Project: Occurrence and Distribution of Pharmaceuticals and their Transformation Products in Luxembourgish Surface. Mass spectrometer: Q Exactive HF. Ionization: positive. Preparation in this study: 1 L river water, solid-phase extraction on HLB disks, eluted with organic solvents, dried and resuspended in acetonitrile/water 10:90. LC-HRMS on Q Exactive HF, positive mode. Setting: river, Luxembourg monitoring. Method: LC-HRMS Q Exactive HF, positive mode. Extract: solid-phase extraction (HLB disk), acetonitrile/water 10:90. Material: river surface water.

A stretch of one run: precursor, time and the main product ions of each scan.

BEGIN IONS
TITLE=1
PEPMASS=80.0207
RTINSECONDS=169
80.0216 100
65.0012 79
64.9974 64
63.9979 94
63.0220 13
63.0181 5
62.9902 3
62.0142 59
62.0104 22
53.0388 4
END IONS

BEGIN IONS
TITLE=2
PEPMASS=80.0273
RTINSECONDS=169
80.0247 100
65.0012 29
64.9974 23
63.9979 35
63.0220 5
63.0181 2
62.9901 1
62.0142 22
62.0104 8
53.0389 2
END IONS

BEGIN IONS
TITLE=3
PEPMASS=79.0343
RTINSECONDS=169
63.9979 100
62.9902 3
62.0187 8
61.0109 33
END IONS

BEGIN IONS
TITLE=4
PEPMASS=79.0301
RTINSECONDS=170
63.9979 100
62.9901 3
62.0187 8
61.0109 33
END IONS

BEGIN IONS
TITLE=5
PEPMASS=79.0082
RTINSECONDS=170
63.9979 100
62.9901 3
62.0187 8
61.0109 34
END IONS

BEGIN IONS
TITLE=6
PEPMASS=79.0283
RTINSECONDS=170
63.9979 100
62.9901 3
62.0187 8
61.0109 34
END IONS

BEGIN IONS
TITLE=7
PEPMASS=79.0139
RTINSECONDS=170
63.9979 100
62.9902 4
62.0187 8
61.0109 33
END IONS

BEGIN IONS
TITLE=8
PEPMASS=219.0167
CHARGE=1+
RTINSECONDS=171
219.0168 11
205.0011 2
176.9698 3
173.0291 3
159.0134 100
144.9977 30
130.9821 7
116.9664 3
61.0109 2
END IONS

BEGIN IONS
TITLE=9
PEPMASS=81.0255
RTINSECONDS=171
65.9937 100
64.9859 3
64.0145 9
63.0066 36
END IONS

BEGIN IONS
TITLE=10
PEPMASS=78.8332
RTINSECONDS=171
63.9979 100
62.9901 4
62.0187 8
61.0109 34
END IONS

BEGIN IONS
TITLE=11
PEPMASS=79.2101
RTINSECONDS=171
63.9979 100
62.9901 4
62.0187 8
61.0109 34
END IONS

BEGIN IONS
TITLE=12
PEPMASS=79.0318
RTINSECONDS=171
63.9979 100
62.9901 4
62.0187 8
61.0109 34
END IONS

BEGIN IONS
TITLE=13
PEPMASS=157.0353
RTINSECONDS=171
155.0025 8
143.0025 27
142.0779 2
140.1435 3
139.0869 2
130.9820 6
129.0701 2
128.9867 20
116.9665 2
116.0054 2
114.9711 11
112.1123 5
84.0527 5
83.0493 5
59.0688 49
58.0654 100
END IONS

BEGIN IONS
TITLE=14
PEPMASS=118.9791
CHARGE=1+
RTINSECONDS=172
117.0701 3
104.9637 10
102.9479 4
91.0544 100
90.9478 7
79.0543 3
72.9372 3
56.9425 3
END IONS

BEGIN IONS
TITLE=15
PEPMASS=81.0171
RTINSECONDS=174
81.0171 100
65.9937 59
64.9859 2
64.0145 5
63.0067 21
END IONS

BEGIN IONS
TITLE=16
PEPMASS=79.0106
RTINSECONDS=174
63.9979 100
62.9901 3
62.0187 8
61.0109 34
END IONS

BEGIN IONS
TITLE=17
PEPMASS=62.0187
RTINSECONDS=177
62.0187 100
59.9667 6
58.6532 1
55.4923 1
52.7036 1
END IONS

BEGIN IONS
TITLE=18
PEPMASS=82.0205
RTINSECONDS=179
82.0206 100
80.0578 1
66.9971 26
65.9937 33
65.0178 5
64.9860 1
64.0100 21
62.0142 1
END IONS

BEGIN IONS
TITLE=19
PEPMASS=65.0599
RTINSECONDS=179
53.4526 100
END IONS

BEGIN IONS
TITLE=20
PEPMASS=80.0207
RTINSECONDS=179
80.0247 100
80.0216 38
65.0012 29
64.9974 24
63.9979 35
63.0220 5
63.0181 2
62.9901 1
62.0142 22
62.0103 8
53.0388 2
END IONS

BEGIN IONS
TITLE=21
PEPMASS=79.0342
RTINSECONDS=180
63.9979 100
62.9901 4
62.0187 9
61.0109 34
END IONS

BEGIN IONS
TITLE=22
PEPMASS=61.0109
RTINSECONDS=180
61.0844 2
61.0650 2
61.0479 11
61.0416 2
61.0399 10
61.0109 100
END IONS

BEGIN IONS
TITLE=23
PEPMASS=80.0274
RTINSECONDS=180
80.0247 100
65.0012 30
64.9974 24
63.9979 35
63.0220 5
63.0181 2
62.9901 1
62.0142 22
62.0103 8
53.0389 1
END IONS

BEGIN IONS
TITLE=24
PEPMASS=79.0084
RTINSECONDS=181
63.9979 100
62.9901 4
62.0187 8
61.0109 34
END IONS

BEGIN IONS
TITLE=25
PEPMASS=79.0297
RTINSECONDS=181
63.9979 100
62.9901 4
62.0187 8
61.0109 34
END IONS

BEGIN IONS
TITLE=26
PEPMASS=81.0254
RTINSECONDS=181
65.9937 100
64.9859 4
64.0145 9
63.0066 36
END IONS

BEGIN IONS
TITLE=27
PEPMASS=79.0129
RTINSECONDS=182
63.9979 100
62.9902 3
62.0187 8
61.0109 34
END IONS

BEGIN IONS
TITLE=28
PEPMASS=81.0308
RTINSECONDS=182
65.9937 100
64.9859 4
64.0145 8
63.0067 36
END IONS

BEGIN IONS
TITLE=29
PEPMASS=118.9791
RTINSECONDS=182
117.0701 4
105.0036 2
104.9635 13
102.9479 3
91.0544 100
90.9480 8
72.9373 4
56.9425 4
55.0545 2
END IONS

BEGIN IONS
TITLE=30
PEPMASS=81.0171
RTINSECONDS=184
81.0171 100
65.9937 58
64.9859 2
64.0145 5
63.0066 21
END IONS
